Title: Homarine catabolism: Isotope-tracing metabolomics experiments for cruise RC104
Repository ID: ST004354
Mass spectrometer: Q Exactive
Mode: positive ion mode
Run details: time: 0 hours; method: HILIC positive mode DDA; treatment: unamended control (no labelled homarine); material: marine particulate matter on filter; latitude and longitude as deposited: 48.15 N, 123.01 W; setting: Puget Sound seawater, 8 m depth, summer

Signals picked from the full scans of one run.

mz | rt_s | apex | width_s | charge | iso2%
183.1603 | 902 | 6.3e3 | 20 | - | -
700.8689 | 904 | 1.4e4 | 39 | - | -
700.8542 | 904 | 1.0e4 | 36 | - | -
493.9564 | 904 | 8.8e3 | 6 | - | -
699.8071 | 904 | 7.4e3 | 16 | - | -
199.1692 | 904 | 6.6e3 | 22 | - | -
197.1283 | 904 | 6.2e3 | 7 | - | -
149.1171 | 904 | 6.2e3 | 13 | - | -
510.8457 | 905 | 1.5e4 | 34 | - | -
86.0799 | 905 | 8.4e3 | 80 | - | -
471.8813 | 905 | 7.2e3 | 9 | - | -
420.9008 | 906 | 4.1e4 | 46 | 1 | -
396.9134 | 906 | 3.3e4 | 46 | - | -
398.9099 | 906 | 1.1e4 | 20 | - | -
338.9236 | 906 | 8.3e3 | 16 | - | -
123.0553 | 906 | 7.5e3 | 27 | - | -
168.0502 | 906 | 7.3e3 | 56 | - | -
551.8719 | 906 | 6.0e3 | 11 | - | -
270.1478 | 908 | 2.2e4 | 7 | - | -
363.9599 | 908 | 1.6e4 | 38 | - | -
352.2588 | 908 | 1.2e4 | 13 | - | -
516.8500 | 908 | 1.1e4 | 14 | - | -
416.0789 | 908 | 7.7e3 | 24 | - | -
436.3414 | 908 | 5.9e3 | 11 | - | -
384.9338 | 910 | 4.0e4 | 30 | 1 | 35
442.8830 | 910 | 1.4e4 | 10 | - | -
477.9050 | 910 | 1.3e4 | 45 | - | -
436.8784 | 910 | 1.2e4 | 45 | - | -
401.8689 | 910 | 9.4e3 | 9 | - | -
475.8360 | 910 | 6.2e3 | 9 | - | -
299.9808 | 911 | 2.9e4 | 26 | - | -
322.9461 | 911 | 2.8e4 | 19 | - | -
142.9384 | 911 | 2.2e4 | 21 | - | -
344.9153 | 911 | 1.0e4 | 13 | - | -
299.9301 | 911 | 8.3e3 | 10 | - | -
273.1264 | 911 | 6.7e3 | 22 | - | -
258.9544 | 912 | 2.3e4 | 32 | - | -
198.0088 | 912 | 2.1e4 | 17 | - | -
281.9196 | 912 | 2.0e4 | 12 | - | -
400.9115 | 912 | 1.9e4 | 12 | - | -
304.9771 | 912 | 1.1e4 | 26 | - | -
303.9015 | 912 | 1.1e4 | 11 | - | -
406.9158 | 912 | 1.1e4 | 22 | - | -
468.9037 | 912 | 1.1e4 | 15 | - | -
470.9011 | 912 | 8.8e3 | 6 | - | -
297.8971 | 912 | 7.8e3 | 19 | - | -
458.8600 | 912 | 7.1e3 | 7 | - | -
81.5211 | 912 | 6.7e3 | 36 | - | -
242.9769 | 914 | 2.2e4 | 22 | - | -
240.9563 | 914 | 2.1e4 | 20 | - | -
364.9444 | 914 | 1.3e4 | 20 | - | -
327.9931 | 914 | 1.1e4 | 17 | - | -
73.0403 | 914 | 6.3e3 | 33 | - | -
432.9363 | 914 | 5.8e3 | 7 | - | -
341.9938 | 915 | 1.2e4 | 10 | - | -
257.9203 | 915 | 1.2e4 | 23 | - | -
340.9598 | 915 | 1.1e4 | 29 | - | -
260.9874 | 915 | 8.1e3 | 45 | - | -
316.9449 | 915 | 5.9e3 | 10 | - | -
281.9353 | 917 | 1.6e4 | 32 | - | -
156.9825 | 917 | 1.1e4 | 9 | - | -
243.2065 | 917 | 7.5e3 | 56 | - | -
384.4025 | 917 | 7.5e3 | 37 | - | -
240.9086 | 917 | 7.4e3 | 12 | - | -
240.9528 | 917 | 6.5e3 | 25 | - | -
230.2476 | 917 | 6.4e3 | 10 | - | -
145.9854 | 917 | 5.9e3 | 13 | - | -
63.0641 | 917 | 5.9e3 | 22 | - | -
282.9693 | 918 | 4.3e4 | 24 | 1 | 23
223.9449 | 918 | 2.1e4 | 32 | - | -
298.9468 | 918 | 1.9e4 | 26 | - | -
195.0249 | 918 | 1.6e4 | 57 | - | -
473.9632 | 918 | 1.1e4 | 30 | - | -
186.0358 | 918 | 7.8e3 | 52 | - | -
241.9428 | 920 | 1.5e4 | 33 | - | -
252.1438 | 920 | 5.9e3 | 10 | - | -
123.3941 | 921 | 8.4e3 | 27 | - | -
339.9257 | 921 | 6.9e3 | 24 | - | -
439.9935 | 921 | 6.3e3 | 16 | - | -
133.0634 | 921 | 6.2e3 | 39 | - | -
86.0799 | 923 | 6.8e3 | 25 | - | -
106.0378 | 923 | 5.8e3 | 19 | - | -
117.1136 | 924 | 7.6e3 | 95 | - | -
226.1799 | 927 | 7.7e3 | 145 | - | -
180.9974 | 927 | 6.9e3 | 22 | - | -
450.9472 | 928 | 7.9e3 | 19 | - | -
201.0011 | 928 | 7.8e3 | 19 | - | -
167.0430 | 928 | 7.0e3 | 115 | - | -
165.1466 | 928 | 7.0e3 | 39 | - | -
132.9659 | 928 | 6.1e3 | 16 | - | -
203.1502 | 930 | 1.3e4 | 26 | - | -
358.2008 | 930 | 7.8e3 | 44 | - | -
138.0548 | 930 | 6.1e3 | 24 | - | -
128.1071 | 930 | 6.1e3 | 11 | - | -
183.1603 | 930 | 6.0e3 | 16 | - | -
141.0064 | 931 | 7.8e3 | 75 | - | -
180.1090 | 931 | 7.7e3 | 41 | - | -
109.1014 | 931 | 7.3e3 | 148 | - | -
161.9987 | 933 | 6.3e3 | 10 | - | -
104.0372 | 933 | 6.0e3 | 75 | - | -
224.0365 | 934 | 1.1e4 | 55 | - | -
103.0869 | 934 | 9.1e3 | 80 | - | -
179.0636 | 934 | 6.8e3 | 20 | - | -
223.0500 | 934 | 6.0e3 | 17 | - | -
320.1090 | 935 | 8.0e3 | 56 | - | -
88.0220 | 935 | 6.1e3 | 16 | - | -
308.0906 | 938 | 1.4e4 | 23 | - | -
123.3941 | 938 | 8.6e3 | 34 | - | -
301.9516 | 941 | 7.1e3 | 29 | - | -
543.9408 | 941 | 7.1e3 | 11 | - | -
123.0655 | 943 | 7.2e3 | 184 | - | -
187.1262 | 943 | 7.0e3 | 46 | - | -
317.0775 | 943 | 6.2e3 | 16 | - | -
201.0012 | 943 | 5.9e3 | 9 | - | -
73.0766 | 943 | 5.9e3 | 7 | - | -
503.9108 | 943 | 5.8e3 | 13 | - | -
183.0322 | 944 | 8.0e3 | 114 | - | -
198.0090 | 945 | 2.6e4 | 35 | - | -
308.9899 | 945 | 7.5e3 | 30 | - | -
245.9683 | 945 | 6.1e3 | 11 | - | -
101.0280 | 947 | 8.9e3 | 34 | - | -
106.0378 | 947 | 6.7e3 | 21 | - | -
222.1123 | 947 | 6.4e3 | 21 | - | -
230.0843 | 947 | 6.3e3 | 29 | - | -
238.9506 | 948 | 7.1e3 | 19 | - | -
142.9962 | 948 | 7.0e3 | 11 | - | -
120.0326 | 948 | 7.0e3 | 57 | - | -
126.0349 | 950 | 1.0e4 | 130 | - | -
220.9899 | 950 | 7.6e3 | 34 | - | -
128.1070 | 950 | 7.0e3 | 11 | - | -
253.0153 | 950 | 6.5e3 | 24 | - | -
133.0971 | 951 | 8.2e3 | 64 | - | -
308.9568 | 951 | 6.1e3 | 11 | - | -
217.0067 | 953 | 8.6e3 | 46 | - | -
110.0603 | 953 | 6.0e3 | 33 | - | -
88.1126 | 954 | 7.6e3 | 76 | - | -
123.0151 | 954 | 6.4e3 | 109 | - | -
223.0500 | 954 | 5.8e3 | 17 | - | -
135.0474 | 955 | 1.7e4 | 17 | - | -
132.1019 | 955 | 1.2e4 | 33 | - | -
73.0403 | 955 | 6.9e3 | 26 | - | -
179.0636 | 955 | 5.8e3 | 11 | - | -
166.0733 | 957 | 7.9e3 | 96 | - | -
168.0253 | 957 | 5.9e3 | 11 | - | -
180.0728 | 960 | 8.6e3 | 32 | - | -
512.8945 | 960 | 7.9e3 | 94 | - | -
183.1603 | 960 | 6.6e3 | 21 | - | -
83.0177 | 960 | 6.3e3 | 29 | - | -
268.9769 | 961 | 1.0e4 | 284 | - | -
86.0799 | 961 | 6.9e3 | 98 | - | -
117.0660 | 961 | 6.1e3 | 10 | - | -
503.9107 | 964 | 6.0e3 | 13 | - | -
184.0372 | 964 | 6.0e3 | 19 | - | -
142.0479 | 965 | 1.4e4 | 62 | - | -
498.9143 | 965 | 7.0e3 | 34 | - | -
288.9240 | 965 | 6.0e3 | 10 | - | -
156.9825 | 967 | 1.9e4 | 56 | - | -
141.0053 | 967 | 7.1e3 | 140 | - | -
336.3256 | 967 | 6.1e3 | 43 | - | -
305.9562 | 967 | 5.9e3 | 29 | - | -
498.9499 | 968 | 8.4e3 | 113 | - | -
128.1433 | 968 | 6.0e3 | 20 | - | -
319.1142 | 970 | 8.4e3 | 89 | - | -
502.9141 | 971 | 7.0e3 | 39 | - | -
324.9673 | 971 | 6.4e3 | 12 | - | -
254.9986 | 971 | 6.3e3 | 33 | - | -
172.9582 | 971 | 6.1e3 | 25 | - | -
309.9534 | 973 | 7.0e3 | 49 | - | -
136.9497 | 973 | 6.6e3 | 74 | - | -
168.0252 | 973 | 6.1e3 | 13 | - | -
180.9974 | 974 | 7.6e3 | 111 | - | -
73.0654 | 974 | 6.4e3 | 15 | - | -
106.0379 | 974 | 6.4e3 | 12 | - | -
74.0330 | 974 | 6.2e3 | 10 | - | -
295.9776 | 974 | 6.2e3 | 14 | - | -
156.9825 | 977 | 1.6e4 | 9 | - | -
206.9338 | 977 | 8.3e3 | 82 | - | -
181.1626 | 979 | 7.7e3 | 14 | - | -
260.9118 | 979 | 6.5e3 | 30 | - | -
208.1695 | 979 | 6.1e3 | 14 | - | -
134.0963 | 979 | 6.0e3 | 20 | - | -
91.5428 | 980 | 8.0e3 | 12 | - | -
142.1226 | 980 | 7.6e3 | 76 | - | -
229.1989 | 981 | 9.7e3 | 99 | - | -
68.0501 | 981 | 9.0e3 | 36 | - | -
179.0636 | 981 | 7.3e3 | 71 | - | -
238.9505 | 981 | 6.9e3 | 61 | - | -
308.9567 | 981 | 6.8e3 | 58 | - | -
543.9406 | 981 | 5.9e3 | 12 | - | -
158.1539 | 983 | 9.7e3 | 701 | - | -
99.9877 | 983 | 9.2e3 | 316 | - | -
120.0326 | 983 | 6.9e3 | 16 | - | -
252.1438 | 983 | 6.8e3 | 73 | - | -
176.0253 | 984 | 7.8e3 | 22 | - | -
112.0871 | 986 | 6.7e3 | 73 | - | -
195.0877 | 986 | 5.9e3 | 11 | - | -
101.0349 | 987 | 1.1e4 | 20 | - | -
123.3942 | 987 | 8.5e3 | 22 | - | -
498.9144 | 987 | 6.6e3 | 45 | - | -
122.6880 | 988 | 8.9e3 | 39 | - | -
